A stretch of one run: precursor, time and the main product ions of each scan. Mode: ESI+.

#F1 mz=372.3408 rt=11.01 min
(116.132 32);
(120.144 26);
(187.047 45);
(227.087 62);
(259.069 18);
(260.040 7);
(268.208 14);
(274.866 7);
(282.225 17);
(283.269 35);
(289.086 10);
(300.198 13);
(311.286 33);
(325.296 16);
(327.190 13);
(328.222 25);
(352.219 16);
(352.767 12);
(353.271 100);
(354.297 46);
(355.202 20);
(370.382 10)

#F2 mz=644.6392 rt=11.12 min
(221.010 3);
(222.022 2);
(257.121 6);
(257.315 3);
(265.076 4);
(301.110 12);
(309.182 4);
(327.144 2);
(353.175 4);
(407.250 4);
(459.273 19);
(460.262 3);
(495.288 2);
(539.360 7);
(540.271 2);
(574.383 4);
(583.282 7);
(612.169 2);
(625.408 30);
(626.355 9);
(627.332 100);
(628.292 20)

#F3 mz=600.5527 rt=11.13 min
(177.090 4);
(221.085 4);
(257.167 10);
(265.107 3);
(283.181 2);
(301.222 10);
(302.079 2);
(309.114 3);
(371.175 3);
(415.184 12);
(416.167 4);
(495.309 5);
(539.373 5);
(583.343 100);
(584.319 17)

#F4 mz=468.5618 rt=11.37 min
(208.056 10);
(241.098 3);
(262.056 2);
(279.086 2);
(283.138 13);
(284.158 3);
(296.052 2);
(306.094 2);
(406.189 4);
(414.137 3);
(422.241 3);
(423.246 5);
(432.195 8);
(433.273 3);
(434.282 2);
(447.827 3);
(449.307 7);
(450.217 16);
(451.294 100);
(452.299 24);
(453.218 3)

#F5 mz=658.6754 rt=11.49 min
(221.120 2);
(296.145 22);
(309.116 4);
(352.930 3);
(371.183 8);
(397.124 3);
(415.284 3);
(441.257 4);
(459.233 100);
(460.275 11);
(461.096 3);
(509.142 2);
(540.664 3);
(541.058 10);
(623.361 4);
(638.513 3);
(639.397 4);
(640.279 15);
(641.322 33);
(642.319 6);
(648.769 3)

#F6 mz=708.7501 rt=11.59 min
(249.171 2);
(373.280 3);
(391.298 11);
(392.268 3);
(393.237 3);
(502.318 3);
(518.374 4);
(522.242 2);
(542.296 4);
(572.298 9);
(606.430 5);
(622.410 3);
(624.365 9);
(625.469 5);
(640.373 4);
(642.395 27);
(643.339 4);
(659.379 100);
(660.328 57);
(661.347 12);
(672.364 5);
(673.483 3)

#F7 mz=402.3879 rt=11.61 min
(170.141 85);
(171.107 7);
(187.183 4);
(196.130 14);
(197.122 2);
(205.142 8);
(214.085 28);
(215.108 7);
(233.104 3);
(283.237 4);
(309.168 3);
(322.283 17);
(323.247 3);
(340.196 3);
(342.218 10);
(343.255 6);
(356.262 86);
(357.243 22);
(366.201 41);
(367.205 9);
(384.223 100);
(385.204 19)

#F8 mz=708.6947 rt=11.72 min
(332.105 11);
(391.294 13);
(393.323 11);
(399.201 9);
(588.381 19);
(589.344 10);
(623.443 8);
(624.339 11);
(641.367 9);
(642.392 25);
(656.418 10);
(657.360 18);
(658.358 10);
(659.390 100);
(660.377 34);
(670.408 26);
(671.305 16);
(672.379 14);
(675.406 9);
(688.388 83);
(689.364 47);
(690.351 8)

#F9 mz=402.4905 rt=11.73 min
(170.121 85);
(171.117 9);
(182.061 3);
(196.100 27);
(205.099 7);
(214.054 37);
(215.047 10);
(233.119 4);
(283.284 22);
(284.197 5);
(322.261 15);
(323.268 4);
(338.346 3);
(342.252 18);
(356.217 100);
(357.255 28);
(358.212 3);
(366.218 38);
(367.180 18);
(384.227 93);
(385.256 20);
(386.190 3)

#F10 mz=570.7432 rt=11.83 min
(221.092 4);
(265.065 2);
(271.202 5);
(283.090 3);
(291.163 2);
(315.035 3);
(371.155 22);
(372.172 4);
(465.359 3);
(509.343 4);
(553.335 100);
(553.993 5);
(554.322 29);
(555.398 4)

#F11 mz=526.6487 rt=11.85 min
(177.126 2);
(315.319 4);
(327.161 18);
(328.184 3);
(509.334 100);
(510.296 31);
(511.270 3)

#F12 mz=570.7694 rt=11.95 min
(177.123 3);
(235.060 3);
(266.067 3);
(283.122 3);
(297.056 5);
(311.358 4);
(315.115 6);
(327.207 3);
(371.204 62);
(372.172 7);
(426.293 9);
(493.439 3);
(495.263 4);
(529.990 7);
(541.806 3);
(551.269 3);
(552.313 10);
(553.301 100);
(554.240 21);
(554.427 6);
(555.088 3);
(555.336 3)

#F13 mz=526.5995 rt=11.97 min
(177.184 3);
(221.093 3);
(271.185 4);
(283.191 3);
(315.223 5);
(327.169 49);
(328.179 11);
(385.109 3);
(392.290 3);
(393.283 7);
(394.267 3);
(481.122 7);
(484.160 8);
(485.251 4);
(486.165 3);
(503.255 3);
(507.188 3);
(508.254 3);
(508.610 5);
(509.312 100);
(510.059 7);
(510.364 31)

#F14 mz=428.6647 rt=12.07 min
(161.137 7);
(182.100 24);
(214.095 25);
(215.164 13);
(219.138 45);
(220.167 8);
(233.155 39);
(240.149 49);
(241.192 11);
(247.155 90);
(248.119 8);
(358.229 54);
(359.253 12);
(382.214 28);
(392.206 9);
(394.251 19);
(400.261 90);
(401.318 11);
(409.274 34);
(410.224 100);
(411.262 27);
(412.244 45)

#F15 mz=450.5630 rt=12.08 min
(176.991 10);
(236.062 30);
(237.022 7);
(239.069 17);
(243.053 8);
(251.993 30);
(255.144 100);
(256.102 16);
(301.225 7);
(321.178 7);
(324.178 7);
(333.055 7);
(368.325 13);
(393.203 7);
(406.262 6);
(422.182 6);
(431.354 6);
(431.899 6);
(432.287 18);
(433.275 15);
(434.229 83);
(435.295 20)

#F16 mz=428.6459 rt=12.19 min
(182.068 11);
(214.090 47);
(215.173 14);
(219.151 20);
(233.207 21);
(240.116 19);
(243.122 10);
(247.114 33);
(309.279 15);
(311.270 16);
(358.241 20);
(381.268 11);
(382.273 23);
(384.206 63);
(385.190 23);
(392.295 12);
(400.271 31);
(401.228 14);
(409.307 23);
(410.241 100);
(411.196 32);
(412.232 74)

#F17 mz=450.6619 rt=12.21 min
(236.050 100);
(239.133 31);
(249.978 15);
(255.124 72);
(256.105 25);
(257.129 17);
(320.214 14);
(350.123 12);
(351.146 13);
(379.166 20);
(394.301 14);
(404.143 25);
(405.211 16);
(406.166 12);
(408.207 15);
(419.180 17);
(432.230 75);
(432.960 29);
(433.431 30);
(434.263 86);
(435.144 20);
(440.288 12)

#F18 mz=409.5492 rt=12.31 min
(155.076 7);
(171.026 5);
(187.109 4);
(199.126 11);
(211.123 70);
(212.083 8);
(215.142 5);
(225.110 7);
(241.142 5);
(245.172 4);
(249.083 5);
(251.130 14);
(252.149 10);
(253.175 7);
(265.146 6);
(267.135 10);
(269.171 100);
(270.225 18);
(285.096 7);
(321.081 4);
(391.212 23);
(392.249 5)

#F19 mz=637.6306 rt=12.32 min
(279.996 20);
(296.155 21);
(301.167 76);
(303.231 48);
(335.230 16);
(336.107 15);
(337.119 23);
(337.388 13);
(341.317 14);
(357.203 51);
(359.180 51);
(360.086 17);
(411.241 13);
(519.350 18);
(542.772 15);
(565.283 13);
(618.145 31);
(619.239 100);
(619.935 14);
(620.392 15);
(627.710 33);
(628.134 87)

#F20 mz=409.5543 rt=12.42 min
(175.145 5);
(195.112 5);
(199.132 10);
(209.178 4);
(211.094 48);
(212.143 8);
(213.068 5);
(225.209 6);
(227.142 4);
(241.145 7);
(245.071 6);
(251.129 13);
(265.086 5);
(267.183 8);
(269.164 100);
(270.147 15);
(284.188 4);
(285.137 8);
(321.173 7);
(391.270 29);
(392.236 26);
(393.225 7)

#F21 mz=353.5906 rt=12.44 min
(135.109 3);
(193.084 10);
(212.022 9);
(225.020 5);
(238.084 9);
(241.208 6);
(242.241 15);
(245.022 15);
(252.241 11);
(265.053 12);
(277.303 27);
(284.896 5);
(305.146 5);
(306.115 4);
(319.339 36);
(333.085 18);
(334.155 100);
(334.371 12);
(334.806 2);
(335.204 26);
(336.298 22);
(351.178 11)

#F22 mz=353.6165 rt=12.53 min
(135.053 14);
(169.178 12);
(211.928 9);
(237.199 29);
(240.149 11);
(240.970 20);
(270.178 12);
(284.275 10);
(293.241 11);
(295.022 10);
(307.022 14);
(313.897 9);
(318.272 12);
(331.350 14);
(334.134 100);
(335.231 92);
(336.157 11)

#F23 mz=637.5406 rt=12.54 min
(301.168 53);
(303.162 33);
(321.258 14);
(334.100 13);
(335.306 20);
(337.253 56);
(338.272 12);
(339.087 33);
(341.235 15);
(357.203 100);
(358.224 31);
(359.323 76);
(360.208 21);
(523.357 15);
(575.912 14);
(576.179 14);
(577.341 17);
(579.392 13);
(581.174 18);
(617.478 19);
(618.367 37);
(619.358 13)

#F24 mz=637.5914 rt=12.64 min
(301.161 63);
(323.169 44);
(334.209 25);
(335.242 28);
(337.237 52);
(339.195 34);
(341.376 17);
(355.394 19);
(357.154 82);
(357.271 18);
(358.270 16);
(359.220 100);
(524.322 19);
(565.235 19);
(575.332 23);
(601.282 17);
(603.273 23);
(617.562 18);
(618.388 38);
(619.250 38);
(619.485 32);
(620.333 16)

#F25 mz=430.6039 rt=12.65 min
(214.084 4);
(257.150 3);
(269.184 2);
(283.283 3);
(309.299 2);
(311.358 11);
(312.352 3);
(315.229 2);
(316.187 3);
(358.209 5);
(365.309 3);
(383.289 13);
(384.292 6);
(393.317 14);
(394.280 12);
(395.329 5);
(411.326 39);
(412.259 100);
(413.257 27)

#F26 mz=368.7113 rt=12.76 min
(137.147 40);
(163.178 78);
(168.209 30);
(183.084 95);
(219.210 43);
(223.991 37);
(229.054 39);
(257.241 40);
(268.178 35);
(279.303 31);
(321.930 60);
(323.928 52);
(324.278 100);
(332.303 27);
(344.179 43);
(345.033 34);
(346.182 36);
(346.909 48);
(349.116 43);
(349.372 43);
(350.187 41);
(351.365 45)

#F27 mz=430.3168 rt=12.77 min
(186.096 12);
(214.102 4);
(217.192 26);
(218.207 5);
(227.192 7);
(228.117 4);
(233.134 4);
(245.146 18);
(246.168 3);
(247.166 5);
(309.297 21);
(310.270 8);
(311.290 39);
(312.289 6);
(358.257 6);
(393.408 5);
(394.217 9);
(410.378 4);
(411.272 15);
(412.262 100);
(413.199 14);
(413.385 4)

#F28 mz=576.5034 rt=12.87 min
(266.110 3);
(278.159 6);
(296.124 3);
(363.306 2);
(398.284 3);
(400.276 4);
(428.247 5);
(430.268 4);
(498.390 3);
(508.353 3);
(509.383 4);
(511.328 5);
(512.317 4);
(526.343 8);
(527.333 9);
(528.355 5);
(529.306 19);
(530.316 9);
(540.333 15);
(541.317 5);
(558.314 100);
(559.298 24)

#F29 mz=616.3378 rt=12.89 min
(178.957 17);
(207.994 100);
(292.076 78);
(303.241 27);
(307.108 26);
(322.100 18);
(415.258 24);
(440.177 20);
(441.228 17);
(456.229 24);
(457.208 17);
(470.257 42);
(496.253 19);
(498.243 32);
(524.273 60);
(528.258 26);
(569.400 20);
(580.289 83);
(581.382 41);
(597.315 49);
(598.317 60);
(599.287 24)

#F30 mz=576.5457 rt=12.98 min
(278.169 5);
(280.149 6);
(383.208 7);
(400.310 4);
(402.277 5);
(426.280 5);
(430.284 4);
(436.239 4);
(455.341 10);
(511.260 4);
(526.290 8);
(527.322 10);
(528.321 4);
(529.290 17);
(530.276 7);
(539.338 4);
(540.323 18);
(541.393 6);
(557.307 24);
(558.314 100);
(559.305 27);
(560.298 4)

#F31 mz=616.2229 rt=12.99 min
(265.209 2);
(292.092 2);
(308.939 2);
(314.152 2);
(336.099 100);
(337.108 33);
(338.132 5);
(382.303 2);
(415.183 12);
(416.216 3);
(417.152 2);
(431.393 3);
(438.285 2);
(451.209 2);
(470.224 3);
(488.252 5);
(571.108 6);
(580.356 2);
(582.127 3);
(597.314 17);
(598.335 12);
(599.410 6)

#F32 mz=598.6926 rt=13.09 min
(177.081 4);
(221.126 4);
(265.259 2);
(299.146 6);
(300.237 2);
(327.201 2);
(343.330 4);
(371.190 14);
(372.167 6);
(415.347 3);
(485.198 4);
(523.335 2);
(537.452 3);
(554.346 2);
(561.425 3);
(563.309 3);
(579.320 6);
(580.386 5);
(581.329 100);
(582.364 19);
(583.315 4)

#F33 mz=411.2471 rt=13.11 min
(173.076 8);
(175.102 11);
(191.101 24);
(192.083 2);
(201.072 3);
(213.113 7);
(215.087 10);
(217.147 2);
(227.120 3);
(231.107 5);
(267.171 10);
(268.153 2);
(269.233 4);
(283.170 3);
(309.192 3);
(323.218 7);
(391.283 2);
(392.288 6);
(393.290 100);
(394.319 27)

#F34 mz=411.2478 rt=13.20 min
(162.126 8);
(190.122 9);
(191.100 22);
(211.157 12);
(213.038 10);
(215.083 8);
(217.061 6);
(267.167 14);
(269.127 14);
(270.055 6);
(283.159 29);
(285.163 12);
(323.133 6);
(351.216 6);
(364.232 11);
(368.338 6);
(375.300 7);
(383.287 6);
(391.228 9);
(392.305 50);
(393.306 100);
(394.265 26)

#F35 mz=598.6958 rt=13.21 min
(268.284 20);
(270.324 40);
(300.242 9);
(342.315 24);
(343.236 11);
(371.190 18);
(372.307 5);
(457.297 8);
(481.340 5);
(487.300 4);
(508.561 29);
(526.543 38);
(529.330 4);
(539.446 5);
(551.334 5);
(561.315 7);
(564.354 6);
(578.277 11);
(579.408 16);
(580.508 12);
(581.366 100);
(582.486 44)

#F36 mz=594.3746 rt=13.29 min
(183.947 3);
(296.072 35);
(297.131 3);
(298.054 5);
(355.218 3);
(374.256 3);
(400.195 3);
(476.244 17);
(493.336 4);
(511.234 9);
(511.424 4);
(522.419 3);
(526.211 4);
(526.412 3);
(527.275 5);
(529.294 17);
(540.256 3);
(548.252 3);
(558.316 43);
(559.314 14);
(576.296 100);
(577.309 32)

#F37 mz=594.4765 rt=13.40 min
(296.115 15);
(297.240 12);
(298.224 9);
(447.356 7);
(449.261 7);
(463.314 5);
(467.336 12);
(468.267 6);
(476.278 6);
(509.295 5);
(529.270 6);
(540.296 5);
(546.525 10);
(548.393 6);
(549.334 5);
(558.325 27);
(559.322 11);
(574.335 13);
(575.376 8);
(576.444 82);
(577.358 100);
(578.464 11)

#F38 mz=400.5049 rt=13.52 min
(156.077 8);
(173.105 2);
(182.130 5);
(196.078 4);
(199.106 3);
(201.098 2);
(210.061 2);
(214.092 2);
(227.156 4);
(245.186 3);
(283.279 13);
(299.171 3);
(311.242 3);
(312.240 3);
(372.292 7);
(381.327 5);
(382.238 100);
(383.249 23);
(384.202 4)

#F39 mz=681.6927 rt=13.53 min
(621.459 100);
(622.412 42);
(623.452 10)

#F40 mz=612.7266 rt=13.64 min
(177.092 4);
(220.985 3);
(265.051 3);
(313.178 8);
(357.284 6);
(371.187 11);
(372.143 3);
(507.300 4);
(551.352 3);
(595.367 100);
(596.358 21)

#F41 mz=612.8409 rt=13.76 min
(176.970 7);
(255.231 70);
(256.211 13);
(283.285 68);
(284.275 23);
(307.219 14);
(311.315 7);
(355.058 9);
(355.964 10);
(357.147 17);
(358.221 7);
(371.114 15);
(415.227 16);
(468.311 6);
(507.340 7);
(551.441 8);
(593.493 10);
(594.273 19);
(595.372 100);
(596.415 23);
(597.382 14);
(607.179 6)

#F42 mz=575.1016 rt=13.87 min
(259.217 8);
(263.280 3);
(276.274 18);
(277.224 8);
(280.302 26);
(281.310 2);
(282.302 3);
(294.222 5);
(322.265 4);
(336.140 2);
(376.332 7);
(377.286 4);
(394.331 8);
(510.428 4);
(526.466 6);
(538.555 59);
(539.465 25);
(540.497 9);
(544.446 3);
(556.485 100);
(557.503 38);
(558.361 17)

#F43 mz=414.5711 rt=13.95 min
(170.122 11);
(196.106 5);
(203.179 2);
(210.187 4);
(214.078 5);
(219.207 5);
(227.148 3);
(386.250 5);
(396.277 100);
(397.282 28);
(398.262 4)

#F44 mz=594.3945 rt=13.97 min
(259.230 2);
(266.154 3);
(278.096 2);
(283.351 2);
(296.146 22);
(297.163 5);
(298.147 4);
(310.259 3);
(314.103 7);
(540.235 3);
(556.505 6);
(557.487 8);
(558.311 17);
(559.424 8);
(574.482 100);
(575.454 53);
(576.393 21);
(576.999 2);
(577.395 14)

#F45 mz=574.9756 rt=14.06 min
(259.218 12);
(263.218 3);
(264.183 3);
(276.288 16);
(277.292 7);
(280.259 19);
(281.281 7);
(322.257 4);
(336.293 5);
(340.291 3);
(376.320 7);
(394.288 8);
(395.234 3);
(510.472 5);
(511.480 3);
(526.462 6);
(538.511 54);
(539.469 26);
(540.503 7);
(556.466 100);
(557.469 42);
(558.471 10)

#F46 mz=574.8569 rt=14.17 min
(245.231 5);
(259.260 13);
(269.224 3);
(276.284 14);
(277.215 5);
(280.250 25);
(281.211 4);
(318.254 3);
(376.328 10);
(377.313 5);
(394.343 8);
(426.265 3);
(456.291 4);
(526.514 5);
(538.478 53);
(539.487 23);
(540.456 5);
(544.395 4);
(556.464 100);
(557.473 45);
(558.442 14);
(559.317 4)

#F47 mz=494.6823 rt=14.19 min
(159.115 4);
(177.094 6);
(266.236 5);
(270.332 100);
(271.213 5);
(283.160 41);
(298.275 7);
(322.365 4);
(374.289 4);
(381.225 6);
(395.322 4);
(433.340 4);
(435.297 5);
(449.416 13);
(451.075 7);
(459.072 5);
(475.229 5);
(476.447 6);
(477.248 44);
(478.131 6);
(479.316 37);
(484.690 4)

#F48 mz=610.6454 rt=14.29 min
(268.976 14);
(269.948 4);
(270.906 2);
(284.935 9);
(285.923 3);
(355.013 100);
(355.997 26);
(357.000 13);
(371.048 2)

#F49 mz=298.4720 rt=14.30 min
(123.084 6);
(153.012 25);
(180.049 100);
(180.981 29);
(182.147 15);
(184.084 12);
(198.959 5);
(208.178 6);
(209.084 5);
(211.053 11);
(213.240 6);
(220.928 5);
(227.116 5);
(232.116 15);
(234.178 5);
(237.236 6);
(240.178 10);
(253.124 5);
(279.193 30);
(279.861 72);
(280.185 91);
(282.084 5)

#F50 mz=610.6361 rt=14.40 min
(268.932 15);
(269.992 3);
(270.948 3);
(284.986 9);
(285.977 3);
(286.955 2);
(355.013 100);
(356.035 32);
(357.024 11)

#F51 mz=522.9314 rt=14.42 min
(156.084 5);
(211.036 5);
(235.116 6);
(269.210 4);
(270.284 100);
(271.297 12);
(298.371 82);
(299.336 29);
(322.053 3);
(357.369 4);
(405.366 3);
(419.274 3);
(447.241 3);
(448.304 5);
(465.278 4);
(477.322 4);
(504.343 6);
(505.288 6);
(506.363 14);
(507.451 23);
(512.992 3);
(514.272 6)

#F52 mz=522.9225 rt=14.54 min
(199.178 6);
(227.104 8);
(252.053 7);
(269.203 11);
(270.273 81);
(271.276 10);
(283.160 16);
(297.108 9);
(298.373 100);
(299.335 14);
(311.358 6);
(407.389 6);
(450.522 9);
(465.289 7);
(476.188 9);
(486.306 14);
(487.189 11);
(503.305 15);
(504.304 20);
(505.179 26);
(506.235 23);
(507.375 24)

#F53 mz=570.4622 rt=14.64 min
(177.058 3);
(184.017 5);
(196.018 2);
(207.103 3);
(271.205 2);
(283.170 2);
(296.106 100);
(297.162 10);
(314.119 5);
(315.138 4);
(327.144 3);
(353.202 2);
(371.162 43);
(372.180 6);
(509.524 2);
(513.408 7);
(533.367 2);
(534.307 3);
(551.322 22);
(552.339 12);
(553.328 37);
(554.278 9)

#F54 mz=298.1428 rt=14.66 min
(123.104 8);
(148.838 6);
(153.991 6);
(157.928 7);
(164.209 6);
(167.178 6);
(172.147 11);
(178.974 9);
(180.058 89);
(184.057 36);
(186.072 9);
(220.085 9);
(239.146 6);
(251.102 19);
(253.228 8);
(254.097 9);
(260.178 8);
(270.258 13);
(279.150 16);
(279.338 7);
(280.057 100);
(281.234 8)

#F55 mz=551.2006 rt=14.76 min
(283.093 6);
(297.355 3);
(298.338 82);
(299.353 22);
(341.258 5);
(534.392 2);
(534.751 4);
(535.380 100);
(536.319 2);
(540.789 4)

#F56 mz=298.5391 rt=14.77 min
(112.101 4);
(121.084 4);
(133.047 3);
(159.022 7);
(165.053 7);
(178.020 3);
(180.058 31);
(182.050 6);
(184.106 11);
(205.992 4);
(223.022 3);
(243.178 3);
(249.084 3);
(250.928 3);
(252.773 8);
(256.241 14);
(263.279 7);
(265.116 4);
(268.279 7);
(279.094 17);
(280.081 100);
(282.179 4)

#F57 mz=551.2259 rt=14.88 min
(177.079 3);
(239.137 2);
(283.212 4);
(298.363 100);
(299.335 22);
(341.107 3);
(391.264 3);
(400.804 2);
(405.999 3);
(419.274 3);
(491.228 3);
(505.275 7);
(507.178 2);
(532.476 6);
(533.159 2);
(533.427 4);
(534.301 8);
(534.677 2);
(535.337 81);
(540.709 3);
(541.306 2);
(541.845 2)

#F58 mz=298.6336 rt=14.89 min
(133.084 3);
(157.116 3);
(180.058 23);
(182.209 3);
(186.234 7);
(203.115 5);
(218.240 7);
(219.147 3);
(225.179 3);
(252.114 3);
(271.037 12);
(279.112 4);
(280.077 100);
(280.918 8);
(283.213 4)

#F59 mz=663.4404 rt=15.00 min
(255.294 5);
(269.215 5);
(280.194 3);
(283.289 33);
(284.299 10);
(336.145 3);
(405.239 5);
(489.296 11);
(490.425 4);
(495.228 29);
(496.181 12);
(496.372 4);
(543.339 7);
(551.280 94);
(552.274 36);
(607.297 100);
(608.259 36);
(616.287 3);
(644.399 4);
(645.464 3);
(646.441 5);
(652.500 3)

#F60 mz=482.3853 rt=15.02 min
(177.086 3);
(257.104 2);
(283.149 53);
(284.191 5);
(311.254 3);
(371.169 2);
(399.205 3);
(421.293 2);
(435.348 2);
(463.308 18);
(464.408 10);
(465.311 100);
(466.292 17)

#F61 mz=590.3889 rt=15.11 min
(241.225 4);
(255.247 3);
(283.265 4);
(323.307 100);
(324.317 23);
(381.357 4);
(560.356 12);
(571.036 3);
(571.332 5);
(572.164 4);
(573.239 67);
(573.431 8);
(574.232 22);
(575.046 5)

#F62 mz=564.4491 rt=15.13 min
(237.114 5);
(283.138 4);
(293.063 6);
(297.269 48);
(298.341 16);
(375.253 6);
(405.245 4);
(449.245 7);
(450.299 7);
(451.177 9);
(452.272 4);
(453.262 3);
(459.300 4);
(475.285 3);
(527.466 3);
(545.384 12);
(546.433 9);
(546.718 9);
(547.254 100);
(548.235 16);
(553.680 4);
(554.285 4)

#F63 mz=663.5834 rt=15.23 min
(269.251 2);
(283.244 4);
(489.373 3);
(495.274 27);
(496.260 17);
(551.316 88);
(552.251 38);
(553.282 2);
(607.314 100);
(608.257 24)

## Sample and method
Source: Fungi
MS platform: amaZon X
Preparation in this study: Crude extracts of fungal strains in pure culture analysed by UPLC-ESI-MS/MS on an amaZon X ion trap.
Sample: material: crude extract of pure fungal culture; method: UPLC-ESI-MS/MS, amaZon X; setting: root endosphere isolate
Title: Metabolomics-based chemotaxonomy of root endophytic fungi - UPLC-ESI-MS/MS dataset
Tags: Endophytes, Fungi
Repository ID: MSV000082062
